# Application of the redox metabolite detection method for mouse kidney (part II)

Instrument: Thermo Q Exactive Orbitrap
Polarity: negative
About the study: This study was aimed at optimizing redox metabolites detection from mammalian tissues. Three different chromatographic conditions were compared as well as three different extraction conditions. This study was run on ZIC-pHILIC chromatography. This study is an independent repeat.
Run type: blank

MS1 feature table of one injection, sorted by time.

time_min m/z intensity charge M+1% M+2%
0.15 624.971 1.1e5 - - -
0.15 424.982 9.8e4 - - -
0.15 601.324 9.6e4 - - -
0.15 431.229 7.0e4 - - -
0.16 220.147 2.8e5 - - -
0.18 337.906 1.1e5 - - -
0.18 224.083 9.8e4 - - -
0.18 229.108 7.7e4 - - -
0.18 298.047 7.3e4 - - -
0.18 343.213 6.9e4 - - -
0.18 431.029 6.7e4 - - -
0.18 236.870 5.8e4 - - -
0.18 253.144 5.7e4 - - -
0.20 334.225 6.3e4 - - -
0.20 135.045 4.4e5 - - -
0.20 101.024 3.7e5 - - -
0.20 297.047 3.6e5 - - -
0.20 187.097 3.4e5 - - -
0.20 224.060 2.9e5 - - -
0.20 356.171 2.9e5 - - -
0.20 196.061 2.8e5 - - -
0.20 326.188 2.4e5 - - -
0.20 127.040 2.4e5 - - -
0.20 253.119 2.3e5 - - -
0.20 137.036 2.2e5 - - -
0.20 238.870 2.2e5 3 57 -
0.20 152.035 2.1e5 - - -
0.20 146.025 2.1e5 - - -
0.20 264.124 2.1e5 - - -
0.20 351.160 1.9e5 - - -
0.20 231.087 1.9e5 - - -
0.20 255.087 1.8e5 - - -
0.20 240.870 1.7e5 - - -
0.20 237.871 1.6e5 - - -
0.20 258.098 1.6e5 - - -
0.20 240.113 1.6e5 - - -
0.20 339.904 1.5e5 - - -
0.20 297.243 1.5e5 - - -
0.20 269.212 1.4e5 - - -
0.20 255.123 1.4e5 - - -
